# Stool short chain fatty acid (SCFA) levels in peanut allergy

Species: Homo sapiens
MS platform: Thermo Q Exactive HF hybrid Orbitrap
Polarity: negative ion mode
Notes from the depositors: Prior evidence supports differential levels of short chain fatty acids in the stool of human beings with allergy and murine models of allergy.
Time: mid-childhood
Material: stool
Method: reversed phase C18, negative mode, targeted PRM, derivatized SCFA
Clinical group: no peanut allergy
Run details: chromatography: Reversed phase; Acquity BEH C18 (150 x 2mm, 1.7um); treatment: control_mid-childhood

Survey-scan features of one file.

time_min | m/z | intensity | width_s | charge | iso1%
8.41 | 294.0739 | 7.3e3 | 2 | - | -
8.41 | 168.9056 | 6.1e3 | 7 | - | -
8.41 | 247.9240 | 2.1e4 | 59 | - | -
8.41 | 338.1002 | 7.1e3 | 3 | - | -
8.41 | 259.1555 | 6.6e3 | 3 | - | -
8.41 | 209.9189 | 6.2e3 | 58 | - | -
8.41 | 300.9197 | 6.1e3 | 9 | - | -
8.41 | 226.9004 | 6.0e3 | 7 | - | -
8.41 | 328.8950 | 5.2e3 | 37 | - | -
8.41 | 252.9970 | 1.3e4 | 59 | - | -
8.41 | 182.8962 | 1.1e4 | 60 | - | -
8.41 | 314.9246 | 9.1e3 | 19 | - | -
8.41 | 339.9115 | 8.4e3 | 2 | - | -
8.41 | 274.9607 | 7.3e3 | 22 | - | -
8.41 | 354.8963 | 6.5e3 | 12 | - | -
8.41 | 259.9197 | 5.2e3 | 10 | - | -
8.42 | 253.9554 | 2.2e4 | 68 | - | -
8.42 | 215.0098 | 2.2e4 | 2 | - | -
8.42 | 199.8991 | 1.1e4 | 10 | - | -
8.42 | 352.8727 | 7.9e3 | 35 | - | -
8.42 | 235.9625 | 7.1e3 | 1 | - | -
8.42 | 234.1582 | 6.1e3 | 29 | - | -
8.42 | 201.8948 | 5.7e3 | 10 | - | -
8.42 | 322.1606 | 2.4e4 | 5 | 1 | 20
8.42 | 174.9141 | 2.3e4 | 3 | - | -
8.42 | 369.9062 | 1.4e4 | 27 | - | -
8.42 | 375.8442 | 1.3e4 | 60 | - | -
8.42 | 485.1051 | 1.2e4 | 3 | - | -
8.42 | 339.8851 | 1.1e4 | 58 | - | -
8.42 | 332.9227 | 9.7e3 | 21 | - | -
8.42 | 171.0195 | 6.8e3 | 2 | - | -
8.42 | 207.8778 | 6.3e3 | 7 | - | -
8.43 | 453.0943 | 1.1e4 | 3 | - | -
8.43 | 480.1132 | 9.0e3 | 3 | - | -
8.43 | 443.8319 | 7.0e3 | 57 | - | -
8.43 | 267.8872 | 6.7e3 | 45 | - | -
8.43 | 334.8812 | 6.2e3 | 10 | - | -
8.44 | 232.9982 | 6.8e3 | 33 | - | -
8.44 | 308.9075 | 5.6e3 | 5 | - | -
8.44 | 389.8925 | 5.3e3 | 17 | - | -
8.45 | 388.1715 | 1.9e4 | 4 | - | -
8.45 | 233.9469 | 1.5e4 | 61 | - | -
8.45 | 160.8414 | 1.3e4 | 58 | - | -
8.45 | 405.8770 | 9.3e3 | 41 | - | -
8.45 | 168.9197 | 5.5e3 | 26 | - | -
8.45 | 255.8224 | 5.3e3 | 20 | - | -
8.45 | 235.9901 | 1.6e4 | 8 | - | -
8.46 | 174.9962 | 2.2e4 | 7 | - | -
8.46 | 181.0156 | 1.1e4 | 5 | - | -
8.46 | 339.9102 | 8.2e3 | 8 | - | -
8.46 | 172.9292 | 7.4e3 | 32 | - | -
8.46 | 463.8968 | 7.1e3 | 20 | - | -
8.46 | 199.0585 | 5.3e3 | 15 | - | -
8.46 | 225.9157 | 6.9e3 | 50 | - | -
8.46 | 290.9496 | 6.8e3 | 12 | - | -
8.46 | 243.0108 | 6.3e3 | 17 | - | -
8.46 | 318.9527 | 5.4e3 | 8 | - | -
8.47 | 301.9187 | 2.4e4 | 62 | - | -
8.47 | 306.0736 | 1.2e4 | 3 | - | -
8.47 | 384.1321 | 1.8e4 | 3 | 1 | 26
8.47 | 185.0814 | 1.1e4 | 24 | - | -
8.47 | 180.8126 | 7.2e3 | 8 | - | -
8.47 | 339.9121 | 1.1e4 | 8 | - | -
8.47 | 234.0522 | 1.0e4 | 3 | - | -
8.47 | 436.0749 | 7.2e3 | 3 | - | -
8.47 | 168.9055 | 6.5e3 | 18 | - | -
8.47 | 430.0578 | 5.4e3 | 2 | - | -
8.48 | 226.9973 | 3.3e4 | 1 | - | -
8.49 | 286.9087 | 1.6e4 | 60 | - | -
8.49 | 424.8190 | 1.1e4 | 59 | - | -
8.49 | 321.9044 | 9.0e3 | 59 | - | -
8.50 | 297.0482 | 6.0e3 | 2 | - | -
8.50 | 284.9324 | 5.9e3 | 12 | - | -
8.50 | 256.9210 | 9.6e3 | 42 | - | -
8.50 | 246.8866 | 8.2e3 | 55 | - | -
8.50 | 174.0016 | 7.3e3 | 58 | - | -
8.50 | 186.9336 | 6.2e3 | 12 | - | -
8.51 | 310.1606 | 1.8e4 | 3 | - | -
8.51 | 159.0656 | 9.5e3 | 59 | - | -
8.51 | 390.8752 | 9.0e3 | 26 | - | -
8.51 | 417.9259 | 8.3e3 | 32 | - | -
8.51 | 171.0195 | 5.6e3 | 4 | - | -
8.51 | 307.1418 | 2.0e4 | 2 | - | -
8.51 | 235.8615 | 1.5e4 | 7 | - | -
8.51 | 416.8476 | 6.9e3 | 17 | - | -
8.51 | 400.9100 | 6.4e3 | 29 | - | -
8.52 | 283.9137 | 1.6e4 | 60 | - | -
8.52 | 292.9872 | 1.2e4 | 36 | - | -
8.52 | 305.9181 | 1.5e4 | 61 | - | -
8.52 | 420.8604 | 6.6e3 | 20 | - | -
8.52 | 343.8942 | 5.9e3 | 17 | - | -
8.52 | 421.8431 | 5.6e3 | 5 | - | -
8.52 | 226.9005 | 5.4e3 | 9 | - | -
8.52 | 236.9793 | 5.2e3 | 6 | - | -
8.53 | 187.8732 | 7.4e3 | 26 | - | -
8.53 | 366.8880 | 6.5e3 | 14 | - | -
8.53 | 271.0619 | 6.2e3 | 3 | - | -
8.53 | 242.8759 | 5.8e3 | 15 | - | -
8.53 | 298.1210 | 1.2e4 | 3 | - | -
8.53 | 218.9634 | 6.9e3 | 57 | - | -
